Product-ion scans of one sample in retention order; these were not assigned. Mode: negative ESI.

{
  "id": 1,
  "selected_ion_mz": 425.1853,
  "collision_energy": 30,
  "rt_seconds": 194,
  "ions": {"59.0138": 287, "87.0087": 153, "150.9890": 999, "365.1660": 339}
}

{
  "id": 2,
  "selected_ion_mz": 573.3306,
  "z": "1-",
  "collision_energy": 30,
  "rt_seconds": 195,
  "ions": {"87.0879": 85, "224.0692": 110, "281.2495": 999, "288.2924": 891, "513.3717": 485}
}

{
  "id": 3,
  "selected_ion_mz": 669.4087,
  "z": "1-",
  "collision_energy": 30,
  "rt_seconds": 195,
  "ions": {"89.7342": 38, "122.1709": 44, "141.0168": 999, "178.6445": 34, "285.2740": 42, "450.7543": 34}
}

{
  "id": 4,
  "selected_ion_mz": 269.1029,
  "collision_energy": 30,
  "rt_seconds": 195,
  "ions": {"72.9929": 999}
}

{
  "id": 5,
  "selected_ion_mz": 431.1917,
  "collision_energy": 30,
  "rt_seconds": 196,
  "ions": {"59.0139": 999, "87.0090": 542, "122.8487": 256, "143.0713": 511, "237.1475": 277, "281.0158": 351}
}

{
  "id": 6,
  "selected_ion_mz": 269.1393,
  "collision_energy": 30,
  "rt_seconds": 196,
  "ions": {"239.0223": 999}
}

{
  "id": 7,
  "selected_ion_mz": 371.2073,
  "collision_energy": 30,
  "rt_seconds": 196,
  "ions": {"59.0138": 999, "87.0091": 549, "143.0707": 344, "371.2116": 501}
}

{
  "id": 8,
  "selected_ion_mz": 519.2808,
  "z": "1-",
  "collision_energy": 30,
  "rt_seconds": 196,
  "ions": {"57.0347": 793, "59.0138": 999, "63.3083": 533, "86.4604": 543, "95.1799": 633, "100.9340": 556, "159.6994": 542, "178.5610": 551}
}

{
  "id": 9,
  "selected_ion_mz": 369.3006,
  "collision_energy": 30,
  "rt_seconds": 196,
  "ions": {"59.0139": 999, "97.0444": 586}
}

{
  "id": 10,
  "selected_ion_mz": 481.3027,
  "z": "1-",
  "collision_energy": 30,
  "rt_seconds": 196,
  "ions": {"59.0140": 661, "199.1702": 638, "282.2529": 999, "284.2605": 956}
}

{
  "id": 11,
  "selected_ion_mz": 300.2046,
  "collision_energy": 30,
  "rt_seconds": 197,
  "ions": {"59.0138": 187, "119.9202": 162, "159.9278": 128, "264.8235": 140, "300.2055": 999}
}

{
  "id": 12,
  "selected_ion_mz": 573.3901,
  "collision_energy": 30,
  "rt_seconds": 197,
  "ions": {"224.0669": 74, "281.2500": 259, "288.2922": 999, "315.3356": 52, "513.3693": 505}
}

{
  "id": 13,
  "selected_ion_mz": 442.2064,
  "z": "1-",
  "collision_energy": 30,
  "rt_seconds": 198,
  "ions": {"88.9594": 62, "120.8841": 79, "349.8704": 67, "426.0844": 84, "442.2070": 999}
}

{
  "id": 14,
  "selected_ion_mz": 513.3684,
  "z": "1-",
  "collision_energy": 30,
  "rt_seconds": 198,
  "ions": {"224.0691": 101, "288.2925": 999, "289.2967": 42, "513.3701": 152}
}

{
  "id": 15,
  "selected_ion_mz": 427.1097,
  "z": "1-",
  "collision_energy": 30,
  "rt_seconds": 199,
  "ions": {"59.0138": 999, "205.1855": 93, "367.0899": 838}
}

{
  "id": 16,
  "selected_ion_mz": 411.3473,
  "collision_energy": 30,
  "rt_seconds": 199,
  "ions": {"59.0138": 999, "64.4200": 258, "71.3692": 271, "76.2500": 245, "81.4730": 260, "328.3588": 318}
}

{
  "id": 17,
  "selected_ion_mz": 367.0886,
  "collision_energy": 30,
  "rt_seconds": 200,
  "ions": {"183.1173": 110, "248.9331": 100, "367.0885": 999}
}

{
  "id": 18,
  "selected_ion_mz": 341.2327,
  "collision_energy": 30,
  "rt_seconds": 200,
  "ions": {"59.0138": 999, "74.1037": 358, "90.1212": 339, "263.2312": 424, "341.2309": 839}
}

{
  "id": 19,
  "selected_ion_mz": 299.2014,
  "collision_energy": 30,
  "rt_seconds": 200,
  "ions": {"59.0138": 31, "87.0089": 27, "99.0640": 20, "138.0690": 16, "217.0030": 42, "299.2011": 999}
}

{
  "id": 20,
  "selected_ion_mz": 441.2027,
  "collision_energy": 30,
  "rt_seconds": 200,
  "ions": {"59.0139": 290, "75.9114": 119, "143.0714": 119, "381.3348": 111, "395.2999": 124, "397.3024": 107, "415.3700": 114, "425.0773": 210, "441.2035": 999}
}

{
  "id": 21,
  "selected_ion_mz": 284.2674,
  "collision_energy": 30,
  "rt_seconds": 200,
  "ions": {"59.0144": 94, "78.1131": 76, "87.0090": 86, "236.2394": 77, "284.2674": 999}
}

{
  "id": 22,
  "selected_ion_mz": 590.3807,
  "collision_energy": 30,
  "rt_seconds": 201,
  "ions": {"63.0112": 333, "101.0251": 350, "267.2367": 355, "288.2919": 428, "289.2971": 898, "290.2988": 613, "516.3765": 999}
}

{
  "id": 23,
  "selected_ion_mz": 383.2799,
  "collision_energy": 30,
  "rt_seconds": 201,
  "ions": {"88.0094": 488, "122.1503": 513, "159.0845": 624, "373.2238": 617, "383.2747": 999}
}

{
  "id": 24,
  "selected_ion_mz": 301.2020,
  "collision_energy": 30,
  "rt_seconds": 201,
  "ions": {"59.0139": 999, "87.0089": 303, "113.0609": 293, "120.8576": 209}
}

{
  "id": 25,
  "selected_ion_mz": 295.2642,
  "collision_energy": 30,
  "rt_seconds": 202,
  "ions": {"79.4666": 119, "295.2652": 999}
}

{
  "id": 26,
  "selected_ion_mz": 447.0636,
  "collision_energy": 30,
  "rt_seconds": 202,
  "ions": {"59.0139": 113, "82.9524": 44, "87.0089": 45, "97.0662": 45, "225.0078": 999, "228.7947": 41, "293.7510": 43, "341.2570": 47}
}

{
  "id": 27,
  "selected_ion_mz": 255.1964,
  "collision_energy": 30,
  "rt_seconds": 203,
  "ions": {"152.1095": 52, "255.1964": 999}
}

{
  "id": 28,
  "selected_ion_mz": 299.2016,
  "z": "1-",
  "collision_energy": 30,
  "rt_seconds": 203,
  "ions": {"51.8600": 555, "59.0139": 999, "61.5283": 579, "80.0453": 517, "109.4937": 556, "111.3689": 485, "191.1033": 610}
}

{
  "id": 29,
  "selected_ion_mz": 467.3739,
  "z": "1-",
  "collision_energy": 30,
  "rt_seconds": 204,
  "ions": {"59.0137": 190, "78.9694": 137, "249.9796": 144, "460.5109": 136, "467.3779": 999}
}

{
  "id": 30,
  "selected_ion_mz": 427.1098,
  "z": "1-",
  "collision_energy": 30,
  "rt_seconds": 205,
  "ions": {"59.0138": 999, "258.3197": 48, "367.0888": 779}
}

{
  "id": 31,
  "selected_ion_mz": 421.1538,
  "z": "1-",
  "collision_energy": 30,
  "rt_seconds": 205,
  "ions": {"57.0345": 147, "59.0138": 999, "326.1456": 100, "361.1315": 710}
}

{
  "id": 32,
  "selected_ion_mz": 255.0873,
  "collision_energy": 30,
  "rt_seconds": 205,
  "ions": {"87.0084": 999}
}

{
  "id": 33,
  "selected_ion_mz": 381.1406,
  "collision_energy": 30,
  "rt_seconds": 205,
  "ions": {"91.0220": 493, "159.0847": 999, "186.7810": 516, "217.0044": 529}
}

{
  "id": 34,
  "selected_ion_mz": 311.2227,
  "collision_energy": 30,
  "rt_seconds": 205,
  "ions": {"267.1961": 399, "311.2226": 999}
}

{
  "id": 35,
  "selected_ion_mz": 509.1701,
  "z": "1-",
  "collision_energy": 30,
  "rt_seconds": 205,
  "ions": {"119.0257": 107, "222.8211": 112, "282.2527": 101, "284.9745": 154, "286.9754": 193, "293.0699": 136, "425.0793": 320, "493.1408": 999, "509.1693": 199}
}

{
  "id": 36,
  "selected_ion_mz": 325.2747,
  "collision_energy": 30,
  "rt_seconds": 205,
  "ions": {"66.0018": 999, "143.0458": 831, "145.9567": 823, "198.0060": 745}
}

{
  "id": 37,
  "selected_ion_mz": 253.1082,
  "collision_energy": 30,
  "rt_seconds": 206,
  "ions": {"130.2071": 207, "209.1557": 999, "220.4790": 217}
}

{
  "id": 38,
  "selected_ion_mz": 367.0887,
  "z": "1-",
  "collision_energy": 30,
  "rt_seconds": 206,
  "ions": {"65.0919": 152, "97.0583": 144, "221.1339": 154, "251.2886": 147, "367.0895": 999}
}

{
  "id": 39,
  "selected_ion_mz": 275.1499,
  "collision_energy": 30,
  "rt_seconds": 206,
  "ions": {"59.0136": 746, "99.0453": 368, "275.1520": 999}
}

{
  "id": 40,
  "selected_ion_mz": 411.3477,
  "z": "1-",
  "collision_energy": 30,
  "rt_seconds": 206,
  "ions": {"59.0138": 216, "63.9152": 106, "66.4182": 91, "411.3537": 999}
}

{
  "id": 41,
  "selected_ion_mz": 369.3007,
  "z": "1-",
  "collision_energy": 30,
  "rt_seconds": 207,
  "ions": {"59.0140": 152, "161.7956": 79, "202.0096": 74, "351.2914": 132, "369.3036": 999}
}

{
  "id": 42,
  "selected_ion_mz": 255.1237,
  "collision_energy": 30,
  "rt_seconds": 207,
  "ions": {"211.1343": 900, "255.1247": 999}
}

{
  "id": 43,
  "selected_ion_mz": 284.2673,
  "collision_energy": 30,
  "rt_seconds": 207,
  "ions": {"87.0086": 111, "89.0112": 86, "176.9373": 104, "284.2672": 999}
}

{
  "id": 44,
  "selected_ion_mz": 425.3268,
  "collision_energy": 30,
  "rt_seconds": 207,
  "ions": {"90.7232": 152, "100.4191": 129, "171.4581": 156, "230.1527": 143, "425.3227": 999}
}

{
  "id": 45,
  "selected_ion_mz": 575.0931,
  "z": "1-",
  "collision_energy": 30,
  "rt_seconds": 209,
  "ions": {"61.9886": 152, "97.0659": 123, "284.9738": 999, "285.7098": 90, "327.7411": 94, "353.0371": 533}
}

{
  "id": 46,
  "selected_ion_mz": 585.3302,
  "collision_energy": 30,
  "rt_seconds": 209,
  "ions": {"61.9883": 999, "69.5131": 886, "75.6002": 705, "106.4014": 856, "107.4171": 978, "114.1672": 848, "174.5065": 777, "214.0188": 784, "281.2483": 932}
}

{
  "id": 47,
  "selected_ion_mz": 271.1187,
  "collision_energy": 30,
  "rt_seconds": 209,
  "ions": {"59.0138": 331, "173.0473": 197, "183.1023": 178, "213.1513": 209, "271.1205": 999}
}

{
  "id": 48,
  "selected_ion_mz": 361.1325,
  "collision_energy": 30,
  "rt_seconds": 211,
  "ions": {"59.0139": 586, "113.0608": 95, "171.1086": 91, "267.3159": 90, "361.1331": 999}
}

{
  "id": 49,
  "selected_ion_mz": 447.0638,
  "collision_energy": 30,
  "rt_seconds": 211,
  "ions": {"59.0139": 999, "61.4166": 372, "77.8674": 315, "85.4017": 327, "119.5685": 335, "198.2613": 375, "225.0087": 986}
}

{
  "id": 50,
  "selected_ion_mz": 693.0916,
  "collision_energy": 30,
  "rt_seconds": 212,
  "ions": {"108.9307": 145, "122.0739": 190, "129.0556": 999, "141.9506": 152, "281.2479": 335, "295.2649": 173, "618.3768": 238, "670.0359": 153}
}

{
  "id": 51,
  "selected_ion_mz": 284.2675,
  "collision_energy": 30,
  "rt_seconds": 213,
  "ions": {"59.0137": 145, "87.0087": 82, "284.2674": 999}
}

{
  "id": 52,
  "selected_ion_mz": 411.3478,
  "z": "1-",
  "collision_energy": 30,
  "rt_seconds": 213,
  "ions": {"50.0048": 301, "59.0139": 999, "342.6795": 325}
}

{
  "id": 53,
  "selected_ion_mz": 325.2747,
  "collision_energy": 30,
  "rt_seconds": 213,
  "ions": {"59.0139": 124, "59.9368": 112, "260.8629": 119, "281.2134": 116, "325.2783": 999}
}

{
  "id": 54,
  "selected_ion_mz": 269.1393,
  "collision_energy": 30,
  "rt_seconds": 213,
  "ions": {"157.1244": 695, "269.1402": 999}
}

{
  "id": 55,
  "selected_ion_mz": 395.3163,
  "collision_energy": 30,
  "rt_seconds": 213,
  "ions": {"128.1132": 240, "182.0918": 254, "395.3141": 999}
}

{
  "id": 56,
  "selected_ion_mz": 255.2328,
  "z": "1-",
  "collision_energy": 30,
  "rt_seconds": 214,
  "ions": {"87.0087": 9, "255.2323": 999}
}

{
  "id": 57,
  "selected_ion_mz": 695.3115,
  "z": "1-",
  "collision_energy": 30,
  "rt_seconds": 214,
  "ions": {"77.2577": 54, "79.4479": 17, "79.6837": 16, "94.5539": 14, "100.9337": 17, "139.2025": 16, "201.6783": 16, "653.2994": 26, "695.3121": 999}
}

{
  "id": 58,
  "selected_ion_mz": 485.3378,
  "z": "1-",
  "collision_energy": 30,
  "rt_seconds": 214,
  "ions": {"59.0139": 257, "72.0354": 102, "196.0386": 170, "288.2928": 999, "455.9706": 78, "474.4369": 90}
}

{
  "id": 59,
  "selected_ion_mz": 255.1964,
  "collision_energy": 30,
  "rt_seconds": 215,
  "ions": {"87.0085": 46, "255.1965": 999}
}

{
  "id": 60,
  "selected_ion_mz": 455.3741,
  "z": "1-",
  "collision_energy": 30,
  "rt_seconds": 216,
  "ions": {"59.0140": 807, "61.9882": 601, "421.3697": 496, "437.3644": 999, "455.3699": 506}
}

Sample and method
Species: Caenorhabditis elegans
Acquired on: Thermo Orbitrap ID-X Tribrid
Time: day 1 adult
Material: whole worms (day 1 adults)
Genotype: osm-8(dr170) mutant
Method: negative mode lipidomics, C18
Medium: NGM plates with OP50, 51 mM NaCl
Sample: sample source: C.Elegans tissue
Dataset: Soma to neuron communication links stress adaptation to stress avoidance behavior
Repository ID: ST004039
